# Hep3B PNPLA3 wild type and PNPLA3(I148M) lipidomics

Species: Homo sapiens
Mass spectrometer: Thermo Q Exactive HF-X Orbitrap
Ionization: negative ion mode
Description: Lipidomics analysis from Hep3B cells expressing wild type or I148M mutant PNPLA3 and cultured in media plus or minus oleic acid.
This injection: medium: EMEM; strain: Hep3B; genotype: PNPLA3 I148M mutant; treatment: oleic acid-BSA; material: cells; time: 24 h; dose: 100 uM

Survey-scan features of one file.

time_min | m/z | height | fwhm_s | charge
21.83 | 242.9946 | 6.1e4 | 7 | -
21.83 | 555.4795 | 4.2e4 | 7 | -
21.83 | 739.7190 | 3.9e4 | 7 | -
21.83 | 776.7950 | 3.6e4 | 6 | -
21.85 | 311.1688 | 2.0e5 | 193 | -
21.85 | 402.9847 | 2.0e5 | 19 | 1
21.85 | 325.1842 | 1.8e5 | 10 | -
21.85 | 241.9961 | 1.3e5 | 7 | -
21.85 | 649.6506 | 1.3e5 | 6 | 1
21.85 | 339.2000 | 9.7e4 | 150 | 1
21.85 | 635.6352 | 9.2e4 | 9 | 1
21.85 | 514.8933 | 9.0e4 | 19 | -
21.85 | 297.1529 | 7.0e4 | 87 | -
21.85 | 453.0142 | 4.2e4 | 7 | -
21.85 | 396.9676 | 4.1e4 | 17 | -
21.85 | 464.9551 | 4.1e4 | 19 | -
21.85 | 486.0031 | 4.0e4 | 16 | -
21.86 | 705.7134 | 1.3e5 | 9 | 1
21.86 | 691.6973 | 1.1e5 | 10 | 1
21.86 | 538.5289 | 9.0e4 | 8 | -
21.86 | 511.4733 | 7.0e4 | 9 | 1
21.86 | 486.9967 | 6.6e4 | 11 | -
21.86 | 587.4716 | 6.3e4 | 9 | 1
21.86 | 673.4808 | 4.4e4 | 7 | -
21.86 | 767.7504 | 4.1e4 | 6 | 1
21.88 | 334.9973 | 2.0e5 | 35 | -
21.88 | 773.6437 | 8.7e4 | 6 | 1
21.88 | 498.1532 | 7.0e4 | 7 | -
21.88 | 265.9507 | 4.6e4 | 13 | -
21.88 | 762.7796 | 3.6e4 | 8 | -
21.89 | 1013.8758 | 1.4e5 | 5 | 1
21.89 | 418.9589 | 3.7e4 | 17 | -
21.91 | 430.9286 | 4.8e4 | 11 | -
21.92 | 333.9380 | 9.0e4 | 18 | -
21.92 | 359.0708 | 5.7e4 | 11 | -
21.92 | 373.0501 | 5.1e4 | 11 | -
21.92 | 240.9285 | 4.8e4 | 15 | -
21.93 | 536.8841 | 1.8e5 | 39 | -
21.93 | 286.0269 | 1.6e5 | 21 | -
21.93 | 204.9700 | 1.1e5 | 16 | -
21.93 | 308.9161 | 7.0e4 | 17 | -
21.93 | 214.4950 | 6.7e4 | 10 | -
21.93 | 392.9561 | 5.2e4 | 15 | -
21.93 | 216.9807 | 4.4e4 | 54 | -
21.93 | 357.0113 | 4.0e4 | 11 | -
21.95 | 538.9598 | 1.2e5 | 46 | -
21.95 | 376.9035 | 6.0e4 | 15 | -
21.95 | 469.9130 | 5.3e4 | 18 | -
21.95 | 229.9056 | 4.4e4 | 32 | -
21.95 | 556.8807 | 3.6e4 | 18 | -
21.96 | 572.9244 | 7.6e4 | 43 | -
21.96 | 401.9255 | 6.9e4 | 19 | -
21.96 | 280.8984 | 4.5e4 | 19 | -
21.96 | 297.0592 | 4.3e4 | 19 | -
21.96 | 390.8809 | 4.0e4 | 12 | -
21.98 | 296.8925 | 7.7e4 | 14 | -
21.98 | 247.8197 | 7.5e4 | 15 | -
21.98 | 250.1087 | 7.4e4 | 14 | -
21.98 | 367.9606 | 5.1e4 | 15 | -
21.98 | 512.8786 | 4.1e4 | 20 | -
21.99 | 248.8890 | 1.4e5 | 15 | -
21.99 | 442.8940 | 1.3e5 | 19 | -
21.99 | 407.1688 | 5.2e4 | 15 | -
21.99 | 458.8679 | 4.1e4 | 16 | -
21.99 | 266.9324 | 3.7e4 | 13 | -
22.01 | 578.8689 | 8.3e4 | 15 | -
22.01 | 348.9541 | 5.1e4 | 40 | -
22.01 | 364.8788 | 4.5e4 | 19 | -
22.01 | 503.9359 | 3.6e4 | 15 | -
22.02 | 274.9767 | 2.0e5 | 21 | -
22.02 | 460.9435 | 5.0e4 | 19 | -
22.02 | 529.4722 | 4.5e4 | 14 | -
22.02 | 528.9308 | 4.4e4 | 16 | -
22.02 | 297.1621 | 3.8e4 | 192 | -
22.02 | 581.1379 | 3.7e4 | 18 | -
22.04 | 410.9515 | 6.6e4 | 18 | -
22.04 | 273.9805 | 5.5e4 | 21 | -
22.04 | 352.9879 | 4.1e4 | 26 | -
22.04 | 231.9853 | 3.9e4 | 20 | -
22.05 | 249.0376 | 5.7e4 | 11 | -
22.05 | 640.9118 | 4.3e4 | 20 | -
22.07 | 473.2826 | 5.7e4 | 22 | 1
22.08 | 792.8601 | 4.9e4 | 17 | -
22.14 | 843.5928 | 6.3e4 | 7 | 1
22.14 | 597.5464 | 3.6e4 | 17 | -
22.15 | 657.4744 | 4.0e4 | 16 | 1
22.17 | 762.6015 | 1.7e5 | 12 | 1
22.17 | 793.6294 | 1.7e5 | 11 | 1
22.17 | 859.5879 | 1.5e5 | 12 | 1
22.17 | 777.6341 | 8.0e4 | 7 | 1
22.17 | 769.5706 | 6.9e4 | 9 | -
22.17 | 811.5824 | 5.1e4 | 11 | 1
22.17 | 1095.8529 | 4.7e4 | 13 | 1
22.17 | 723.6866 | 4.7e4 | 13 | -
22.17 | 742.6318 | 4.2e4 | 16 | -
22.17 | 1017.8371 | 3.9e4 | 16 | -
22.17 | 839.6188 | 3.8e4 | 11 | -
22.19 | 715.6132 | 7.2e4 | 19 | -
22.20 | 244.9006 | 1.3e5 | 192 | -
22.20 | 214.4934 | 6.0e4 | 21 | -
22.20 | 248.9847 | 4.3e4 | 18 | -
22.22 | 426.4035 | 8.0e4 | 13 | -
22.22 | 248.9406 | 5.2e4 | 11 | -
22.22 | 831.8541 | 4.0e4 | 45 | -
22.23 | 453.4314 | 3.5e5 | 35 | 1
22.23 | 593.5881 | 1.6e5 | 9 | 1
22.23 | 440.4191 | 1.0e5 | 8 | -
22.23 | 733.7447 | 9.7e4 | 7 | 1
22.23 | 635.6354 | 8.7e4 | 9 | -
22.23 | 242.9945 | 8.6e4 | 6 | -
22.23 | 511.4733 | 7.7e4 | 9 | 1
22.23 | 789.8069 | 6.6e4 | 5 | 1
22.23 | 513.4336 | 5.4e4 | 12 | 1
22.23 | 845.8705 | 5.1e4 | 6 | 1
22.23 | 312.1720 | 4.7e4 | 66 | -
22.23 | 817.8384 | 4.6e4 | 9 | 1
22.23 | 240.9286 | 3.9e4 | 5 | -
22.23 | 595.5680 | 3.8e4 | 9 | -
22.23 | 823.8135 | 3.7e4 | 21 | -
22.23 | 387.0111 | 3.6e4 | 5 | -
22.25 | 537.5255 | 2.5e5 | 8 | 1
22.25 | 523.5097 | 2.4e5 | 10 | -
22.25 | 485.0001 | 1.8e5 | 7 | 1
22.25 | 378.9185 | 1.7e5 | 8 | -
22.25 | 551.5411 | 1.6e5 | 18 | 1
22.25 | 241.9961 | 1.5e5 | 6 | 2
22.25 | 579.5725 | 1.3e5 | 9 | -
22.25 | 332.9220 | 1.2e5 | 7 | -
22.25 | 719.7287 | 1.1e5 | 9 | 1
22.25 | 498.1533 | 8.8e4 | 4 | 1
22.25 | 761.7757 | 8.4e4 | 6 | 1
22.25 | 559.4400 | 8.3e4 | 10 | 1
22.25 | 747.7603 | 7.9e4 | 7 | 1
22.25 | 566.5599 | 7.5e4 | 6 | -
22.25 | 435.8940 | 7.5e4 | 9 | -
22.25 | 663.6663 | 7.4e4 | 10 | 1
22.25 | 218.8776 | 7.1e4 | 7 | -
22.25 | 531.4084 | 6.7e4 | 8 | 1
22.25 | 804.5766 | 6.6e4 | 8 | 1
22.25 | 308.9162 | 6.6e4 | 15 | -
22.25 | 761.6049 | 6.5e4 | 15 | -
22.25 | 398.3723 | 5.8e4 | 5 | -
22.25 | 541.4644 | 5.6e4 | 7 | -
22.25 | 493.4627 | 4.9e4 | 7 | -
22.25 | 469.4262 | 4.8e4 | 6 | -
22.25 | 567.5367 | 4.5e4 | 7 | -
22.25 | 615.5028 | 4.4e4 | 15 | -
22.25 | 608.6075 | 4.4e4 | 20 | -
22.25 | 859.8856 | 3.7e4 | 6 | -
22.26 | 1041.9075 | 1.2e5 | 4 | 1
22.26 | 621.6193 | 1.2e5 | 9 | 1
22.26 | 446.9060 | 1.1e5 | 8 | -
22.26 | 649.6509 | 9.5e4 | 9 | -
22.26 | 775.7914 | 6.2e4 | 8 | 1
22.26 | 803.8225 | 5.3e4 | 8 | 1
22.26 | 412.3877 | 5.2e4 | 10 | -
22.26 | 265.9507 | 5.1e4 | 13 | -
22.26 | 830.5921 | 5.0e4 | 9 | -
22.26 | 465.4313 | 4.4e4 | 13 | -
22.26 | 887.9177 | 4.0e4 | 13 | 1
22.26 | 324.9684 | 3.7e4 | 13 | -
22.26 | 418.9588 | 3.6e4 | 18 | -
22.27 | 470.9722 | 1.4e5 | 18 | -
22.27 | 374.9067 | 1.4e5 | 19 | -
22.27 | 453.9260 | 4.6e4 | 12 | -
22.27 | 555.4808 | 4.0e4 | 10 | -
22.29 | 248.8911 | 9.7e4 | 24 | -
22.29 | 596.9188 | 4.6e4 | 18 | -
22.29 | 444.8911 | 4.5e4 | 20 | -
22.31 | 249.0286 | 8.8e4 | 5 | -
22.31 | 430.0692 | 6.3e4 | 20 | -
22.31 | 657.4752 | 4.0e4 | 4 | -
22.32 | 410.9516 | 5.7e4 | 17 | -
22.34 | 742.9226 | 4.7e4 | 15 | -
22.37 | 249.0366 | 7.2e4 | 13 | -
22.37 | 526.8551 | 3.6e4 | 40 | -
22.38 | 510.8814 | 1.2e5 | 15 | -
22.38 | 606.9475 | 9.4e4 | 46 | -
22.38 | 582.8805 | 7.3e4 | 5 | -
22.38 | 248.9279 | 3.8e4 | 14 | -
22.40 | 646.8569 | 6.9e4 | 17 | -
22.40 | 672.8598 | 5.7e4 | 18 | -
22.41 | 296.8926 | 5.7e4 | 17 | -
22.47 | 227.9816 | 5.5e4 | 21 | -
22.48 | 688.9576 | 3.8e4 | 61 | -
22.55 | 794.6328 | 1.0e5 | 20 | -
22.56 | 795.5881 | 3.7e4 | 17 | -
22.58 | 799.6099 | 9.4e4 | 17 | -
22.58 | 1044.8559 | 4.0e4 | 10 | -
22.67 | 843.5929 | 9.2e4 | 16 | -
22.72 | 249.0297 | 6.8e4 | 10 | -
22.73 | 248.8867 | 8.8e4 | 5 | -
22.73 | 214.4934 | 6.8e4 | 18 | -
22.73 | 1008.9020 | 4.0e4 | 30 | -
22.75 | 511.4734 | 7.6e4 | 15 | -
22.75 | 296.8925 | 4.3e4 | 12 | -
22.76 | 498.1534 | 6.6e4 | 6 | -
22.76 | 522.9145 | 4.6e4 | 7 | -
22.76 | 469.9131 | 4.5e4 | 8 | -
22.78 | 674.9349 | 7.1e4 | 36 | -
22.78 | 280.8983 | 4.5e4 | 6 | -
22.78 | 782.8323 | 4.2e4 | 81 | -
22.80 | 315.2540 | 4.2e4 | 44 | -
22.80 | 860.8477 | 3.7e4 | 98 | -
22.81 | 581.5279 | 1.2e5 | 182 | -
22.81 | 214.4915 | 5.6e4 | 11 | -
22.82 | 795.6352 | 4.0e4 | 44 | -
22.87 | 481.3325 | 1.0e5 | 187 | 1
22.87 | 214.4974 | 4.0e4 | 10 | -
22.95 | 570.5183 | 3.7e4 | 33 | -
22.97 | 599.5077 | 4.1e4 | 40 | -
23.03 | 815.6047 | 1.5e5 | 33 | -
23.03 | 485.4200 | 1.1e5 | 165 | -
23.03 | 597.5469 | 5.5e4 | 58 | -
23.04 | 1007.8973 | 5.4e4 | 116 | -
23.09 | 583.5311 | 2.5e5 | 165 | -
23.09 | 1096.8564 | 8.7e4 | 22 | -
23.09 | 845.5985 | 3.7e4 | 26 | -
23.12 | 716.6164 | 4.9e4 | 20 | -
23.12 | 795.5882 | 4.6e4 | 32 | -
23.14 | 713.5383 | 4.2e4 | 21 | -
23.15 | 781.6082 | 4.8e4 | 34 | -
23.15 | 812.5856 | 3.9e4 | 29 | -
23.17 | 841.6279 | 3.8e4 | 29 | -
23.17 | 285.2072 | 3.6e4 | 49 | -
23.18 | 770.5748 | 6.6e4 | 30 | -
23.18 | 738.5829 | 6.4e4 | 40 | -
23.18 | 658.4776 | 3.9e4 | 34 | -
23.18 | 1079.8586 | 3.9e4 | 24 | -
23.20 | 214.4960 | 6.8e4 | 21 | -
23.23 | 798.6063 | 3.5e5 | 32 | -
23.23 | 843.5927 | 1.3e5 | 31 | -
23.23 | 541.4848 | 1.0e5 | 156 | -
23.23 | 1097.8598 | 3.7e4 | 24 | -
23.23 | 764.6079 | 3.7e4 | 21 | -
23.25 | 859.5878 | 2.6e5 | 31 | -
23.25 | 794.6328 | 1.3e5 | 32 | -
23.25 | 585.5348 | 4.2e4 | 9 | -
23.25 | 621.4754 | 3.8e4 | 67 | -
23.29 | 743.5956 | 1.9e5 | 177 | -
23.31 | 528.4702 | 1.8e5 | 165 | -
23.31 | 728.6034 | 7.0e4 | 150 | -
23.31 | 242.4976 | 4.2e4 | 7 | -
23.31 | 740.8478 | 4.0e4 | 25 | -
23.32 | 495.4785 | 3.1e5 | 73 | 1
23.32 | 411.3845 | 1.5e5 | 183 | -
23.32 | 483.4422 | 1.2e5 | 22 | 1
23.32 | 248.9450 | 1.0e5 | 13 | -
23.32 | 524.5131 | 8.5e4 | 10 | -
23.32 | 277.1446 | 5.6e4 | 17 | -
23.32 | 714.8443 | 5.2e4 | 10 | -
23.32 | 789.8070 | 4.9e4 | 10 | -
23.32 | 553.5021 | 3.8e4 | 81 | -
23.32 | 497.4582 | 3.8e4 | 18 | -
23.34 | 709.6467 | 2.8e5 | 181 | -
23.34 | 425.4002 | 2.7e5 | 117 | -
23.34 | 565.5568 | 1.9e5 | 10 | -
23.34 | 455.4106 | 1.1e5 | 24 | 1
23.34 | 635.6350 | 8.0e4 | 9 | 1
23.34 | 1012.8747 | 7.4e4 | 153 | 1
23.34 | 242.9946 | 7.4e4 | 5 | -
23.34 | 539.5051 | 5.7e4 | 14 | -
23.34 | 580.5758 | 5.2e4 | 17 | -
23.34 | 204.0410 | 4.9e4 | 73 | -
23.34 | 810.9097 | 4.6e4 | 20 | -
23.34 | 313.2385 | 4.5e4 | 7 | -
23.34 | 280.8982 | 4.3e4 | 13 | -
23.34 | 650.6542 | 4.3e4 | 14 | -
23.34 | 527.4496 | 4.0e4 | 8 | 1
23.34 | 803.8226 | 4.0e4 | 34 | -
23.34 | 831.8536 | 3.9e4 | 17 | -
23.35 | 439.4157 | 3.5e5 | 122 | -
23.35 | 509.4939 | 3.4e5 | 36 | 1
23.35 | 397.3687 | 2.0e5 | 153 | -
23.35 | 713.6206 | 1.9e5 | 178 | -
23.35 | 609.5586 | 1.5e5 | 161 | -
23.35 | 241.9960 | 1.3e5 | 6 | -
23.35 | 607.6037 | 1.1e5 | 12 | -
23.35 | 249.0314 | 9.0e4 | 7 | -
23.35 | 248.9483 | 8.9e4 | 13 | -
23.35 | 498.1533 | 8.3e4 | 6 | -
23.35 | 204.9702 | 8.1e4 | 6 | -
23.35 | 685.5886 | 7.3e4 | 98 | 1
23.35 | 383.3533 | 6.8e4 | 47 | -
23.35 | 594.5915 | 6.5e4 | 6 | -
23.35 | 637.5904 | 4.9e4 | 10 | -
23.35 | 497.4396 | 4.4e4 | 193 | -
23.35 | 521.4941 | 3.9e4 | 13 | -
23.35 | 595.5680 | 3.6e4 | 17 | -
23.37 | 731.6226 | 2.8e5 | 182 | -
23.37 | 286.0269 | 9.5e4 | 11 | -
23.37 | 214.4928 | 8.7e4 | 10 | -
23.37 | 248.8906 | 7.5e4 | 24 | -
23.37 | 471.4043 | 6.7e4 | 25 | -
23.37 | 525.4709 | 6.3e4 | 84 | -
23.37 | 622.6229 | 5.4e4 | 11 | -
23.37 | 817.8382 | 5.0e4 | 18 | -
23.37 | 295.9514 | 4.8e4 | 12 | -
23.37 | 369.3374 | 4.8e4 | 19 | -
23.37 | 296.8927 | 4.6e4 | 11 | -
23.37 | 203.9284 | 3.8e4 | 8 | -
23.39 | 1011.8713 | 1.0e5 | 152 | -
23.39 | 792.8606 | 6.6e4 | 40 | -
23.39 | 723.6861 | 6.3e4 | 52 | -
23.40 | 486.4230 | 4.8e4 | 45 | -
23.40 | 608.6072 | 4.6e4 | 18 | -
23.40 | 243.1963 | 3.8e4 | 16 | -
23.42 | 499.4357 | 3.1e5 | 165 | -
23.42 | 556.5022 | 1.6e5 | 164 | -
23.42 | 714.6240 | 1.0e5 | 164 | -
23.42 | 640.5955 | 6.2e4 | 111 | -
23.42 | 542.4866 | 4.7e4 | 49 | -
23.45 | 1080.8621 | 4.2e4 | 9 | -
23.47 | 571.4764 | 5.2e4 | 54 | -
23.50 | 762.6012 | 2.5e5 | 97 | -
23.50 | 1017.8387 | 5.6e4 | 8 | -
23.50 | 795.6352 | 5.0e4 | 22 | -
23.50 | 687.4852 | 4.1e4 | 18 | -
23.58 | 695.6555 | 7.7e4 | 98 | -
23.60 | 1018.8404 | 3.9e4 | 39 | -
23.63 | 1028.8697 | 2.3e5 | 193 | -
23.64 | 569.4952 | 4.0e4 | 14 | -
23.66 | 710.6500 | 1.4e5 | 180 | -
23.66 | 757.6466 | 9.6e4 | 153 | -
23.66 | 599.5080 | 3.7e4 | 31 | -
23.67 | 311.2229 | 3.6e4 | 22 | -
23.69 | 796.5913 | 3.7e4 | 30 | -
23.69 | 570.5184 | 3.7e4 | 46 | -
23.71 | 764.6080 | 4.6e4 | 37 | -
23.73 | 748.6193 | 8.2e4 | 179 | -
23.78 | 815.6045 | 1.8e5 | 97 | -
23.78 | 794.6329 | 1.6e5 | 97 | -
23.80 | 625.5780 | 4.8e4 | 33 | -
23.81 | 214.4926 | 6.5e4 | 13 | -
23.83 | 771.5775 | 3.6e4 | 29 | -
23.84 | 815.5632 | 4.4e4 | 52 | -
23.86 | 735.5821 | 3.3e5 | 163 | -
23.86 | 657.4750 | 8.0e4 | 31 | -
23.86 | 782.6111 | 3.9e4 | 45 | -
23.87 | 758.6502 | 5.1e4 | 124 | -
23.87 | 248.9450 | 4.6e4 | 5 | -
23.87 | 1044.8574 | 3.7e4 | 34 | 1
23.89 | 703.5907 | 5.6e4 | 140 | -
23.90 | 727.6487 | 9.2e4 | 112 | -
23.93 | 713.5379 | 5.0e4 | 29 | -
23.95 | 513.4521 | 1.1e5 | 158 | -
23.95 | 683.6045 | 3.7e4 | 17 | -
23.96 | 747.6168 | 3.4e5 | 184 | -
23.96 | 721.5862 | 6.0e4 | 77 | -
23.96 | 688.9573 | 4.3e4 | 41 | -
23.99 | 744.5991 | 1.2e5 | 152 | -
23.99 | 569.4957 | 5.0e4 | 6 | -
23.99 | 514.4546 | 4.7e4 | 118 | -
24.01 | 214.4964 | 6.8e4 | 51 | -
24.01 | 682.6189 | 4.2e4 | 11 | -
24.02 | 500.4389 | 1.2e5 | 163 | -
24.02 | 265.1480 | 5.0e4 | 39 | -
24.02 | 696.6582 | 4.8e4 | 81 | -
24.04 | 471.3873 | 4.2e4 | 140 | -
24.04 | 599.5077 | 4.0e4 | 33 | -
24.05 | 612.5651 | 8.8e4 | 156 | -
24.05 | 457.3885 | 7.1e4 | 180 | -
24.05 | 621.4753 | 4.3e4 | 87 | -
24.07 | 582.5311 | 5.6e4 | 41 | -
24.08 | 1096.8572 | 9.3e4 | 98 | -
24.08 | 569.5150 | 6.9e4 | 153 | -
24.08 | 329.2333 | 4.9e4 | 18 | -
24.10 | 639.5944 | 1.3e5 | 164 | -
24.10 | 811.5822 | 1.1e5 | 97 | -
24.10 | 795.5880 | 5.2e4 | 96 | -
24.11 | 778.6376 | 6.6e4 | 60 | -
24.11 | 610.5617 | 6.2e4 | 48 | -
24.11 | 553.5024 | 4.1e4 | 69 | -
24.13 | 771.5776 | 3.6e4 | 31 | -
24.14 | 823.6238 | 4.0e4 | 48 | -
24.17 | 593.4438 | 3.7e4 | 50 | -
24.20 | 584.5340 | 1.3e5 | 164 | 1
24.22 | 720.5903 | 7.3e4 | 125 | -
24.22 | 299.9798 | 3.6e4 | 87 | -
24.23 | 736.5855 | 1.7e5 | 98 | -
24.23 | 742.6324 | 6.8e4 | 133 | -
24.28 | 668.6266 | 5.7e4 | 9 | -
24.29 | 227.0923 | 6.1e4 | 42 | -
24.29 | 557.5032 | 3.9e4 | 117 | -
24.29 | 711.6544 | 3.8e4 | 138 | -
24.29 | 724.6893 | 3.6e4 | 59 | -
24.31 | 611.5627 | 1.7e5 | 165 | -
24.32 | 1027.8664 | 3.3e5 | 193 | -
24.32 | 723.6269 | 4.7e4 | 79 | -
24.32 | 717.6118 | 4.6e4 | 76 | -
24.34 | 249.0311 | 6.0e4 | 14 | -
24.35 | 555.4991 | 3.4e5 | 164 | -
24.35 | 462.3228 | 7.2e4 | 156 | -
24.38 | 727.6006 | 1.3e5 | 175 | -
24.38 | 667.6253 | 1.1e5 | 136 | -
24.38 | 732.6252 | 5.5e4 | 95 | -
24.40 | 751.7170 | 4.6e4 | 131 | -
24.41 | 861.5925 | 9.3e4 | 85 | 1
24.41 | 716.6165 | 5.4e4 | 98 | -
24.44 | 681.6154 | 5.7e4 | 104 | -
